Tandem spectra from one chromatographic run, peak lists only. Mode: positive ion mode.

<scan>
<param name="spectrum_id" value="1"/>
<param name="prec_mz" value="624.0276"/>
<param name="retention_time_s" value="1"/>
<peak_mz>331.954 351.960 393.971 413.979 415.973 455.988 475.992 477.987 540.006 541.007 558.017 622.029 624.033</peak_mz>
<rel>0.01 0.01 0.03 0.01 0.02 0.03 0.03 0.05 0.10 0.01 0.04 1.00 0.02</rel>
</scan>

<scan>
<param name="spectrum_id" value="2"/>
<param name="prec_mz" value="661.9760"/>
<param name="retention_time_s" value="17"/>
<peak_mz>164.925 172.973 206.971 316.949 322.831 364.907 367.849 393.975 395.967 413.953 413.990 426.816 428.778 466.680 477.986 584.786 622.030 622.117</peak_mz>
<rel>0.10 0.07 0.07 0.09 0.09 0.11 0.11 0.08 0.07 0.09 0.08 0.11 0.07 0.08 0.08 0.07 1.00 0.09</rel>
</scan>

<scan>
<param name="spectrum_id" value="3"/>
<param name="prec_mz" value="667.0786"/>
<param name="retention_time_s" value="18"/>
<peak_mz>122.986 185.952 227.967 227.988 248.979 288.925 331.949 367.864 414.095 455.996 478.004 534.203 540.010 620.248 621.298 622.027 623.025 624.031</peak_mz>
<rel>0.02 0.02 0.02 0.02 0.02 0.02 0.02 0.03 0.02 0.05 0.03 0.03 0.11 0.02 0.02 1.00 0.16 0.06</rel>
</scan>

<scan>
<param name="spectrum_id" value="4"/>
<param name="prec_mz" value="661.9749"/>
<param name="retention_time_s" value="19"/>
<peak_mz>143.042 149.944 205.088 288.935 306.859 352.953 388.845 400.678 432.918 455.972 479.002 539.997 558.029 589.097 621.484 622.025 622.136 623.012</peak_mz>
<rel>0.09 0.08 0.07 0.07 0.10 0.11 0.07 0.09 0.07 0.08 0.09 0.20 0.09 0.07 0.08 1.00 0.09 0.07</rel>
</scan>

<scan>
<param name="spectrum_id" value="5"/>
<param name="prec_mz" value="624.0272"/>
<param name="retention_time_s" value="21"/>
<peak_mz>269.938 331.954 393.972 413.978 415.970 455.985 475.992 477.987 540.005 541.008 558.016 622.029 624.033</peak_mz>
<rel>0.01 0.01 0.03 0.02 0.01 0.02 0.03 0.05 0.11 0.01 0.04 1.00 0.02</rel>
</scan>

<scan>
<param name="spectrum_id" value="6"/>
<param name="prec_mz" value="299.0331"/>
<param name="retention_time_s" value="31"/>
<peak_mz>50.948 119.055 122.068 172.007 180.991 181.205 182.989 185.898 188.103 196.918 198.993 200.009 200.991 201.995 208.990 209.992 210.989 299.033</peak_mz>
<rel>0.09 0.09 0.10 0.08 0.15 0.11 0.09 0.11 0.07 0.05 1.00 0.09 0.43 0.06 0.63 0.10 0.15 0.27</rel>
</scan>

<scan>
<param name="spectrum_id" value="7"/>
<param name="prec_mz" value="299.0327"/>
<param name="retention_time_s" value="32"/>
<peak_mz>73.944 138.060 156.852 159.940 160.076 185.955 191.853 198.993 199.027 200.000 200.992 201.991 205.133 208.950 208.990 209.996 210.986 284.300</peak_mz>
<rel>0.09 0.10 0.07 0.09 0.08 0.10 0.10 1.00 0.19 0.13 0.11 0.10 0.10 0.10 0.68 0.09 0.20 0.11</rel>
</scan>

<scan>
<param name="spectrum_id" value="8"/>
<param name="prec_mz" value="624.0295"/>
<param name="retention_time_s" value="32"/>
<peak_mz>289.942 351.960 393.970 413.977 415.975 455.985 457.974 475.993 477.986 540.006 541.008 558.016 622.029 624.031</peak_mz>
<rel>0.02 0.01 0.03 0.02 0.01 0.01 0.01 0.03 0.05 0.12 0.02 0.04 1.00 0.02</rel>
</scan>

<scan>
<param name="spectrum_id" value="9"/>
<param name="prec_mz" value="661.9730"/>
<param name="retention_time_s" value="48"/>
<peak_mz>290.892 304.207 328.349 360.974 367.082 373.860 404.792 440.864 449.869 456.006 459.115 512.761 539.995 549.994 556.664 606.938 622.028 643.746</peak_mz>
<rel>0.16 0.14 0.17 0.13 0.15 0.16 0.13 0.16 0.14 0.15 0.13 0.17 0.20 0.13 0.13 0.15 1.00 0.16</rel>
</scan>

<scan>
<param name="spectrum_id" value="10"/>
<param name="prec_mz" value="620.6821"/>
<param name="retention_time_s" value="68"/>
<peak_mz>125.991 269.938 289.943 329.959 331.954 351.960 373.968 393.970 395.968 413.977 415.974 455.986 457.983 475.994 477.987 540.006 541.008 558.014</peak_mz>
<rel>0.05 0.06 0.05 0.05 0.13 0.05 0.05 0.22 0.05 0.14 0.13 0.21 0.07 0.23 0.33 1.00 0.10 0.32</rel>
</scan>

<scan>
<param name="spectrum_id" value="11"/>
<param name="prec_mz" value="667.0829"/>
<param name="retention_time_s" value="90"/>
<peak_mz>189.051 204.982 291.938 329.951 330.978 344.989 383.698 415.958 455.996 475.991 476.069 520.930 540.003 583.195 622.025 622.105 623.035 624.033</peak_mz>
<rel>0.05 0.05 0.05 0.06 0.07 0.06 0.05 0.05 0.10 0.06 0.06 0.09 0.15 0.05 1.00 0.08 0.16 0.11</rel>
</scan>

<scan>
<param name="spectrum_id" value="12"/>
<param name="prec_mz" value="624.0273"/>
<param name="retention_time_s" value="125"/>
<peak_mz>331.956 351.960 393.969 413.976 415.971 455.988 475.994 477.989 540.006 541.007 558.015 622.029 624.033</peak_mz>
<rel>0.01 0.01 0.02 0.02 0.01 0.02 0.03 0.05 0.11 0.02 0.04 1.00 0.02</rel>
</scan>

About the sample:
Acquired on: impact
Study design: Marine sea surface water and sea spray aerosol samples were collected over a period of weeks in a mesocosm-type study (CAICE). Surface water was extracted on C18 or carbon (CARB) solid-phase filters and compared with aerosol samples by LC-MS.
Run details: extract: carbon solid-phase filter; material: sea surface water; method: injection 20 uL
Study: CAICE CARB C18 Aerosol Headspace Samples Maxis Impact LCMS Runs
Tags: CAICE
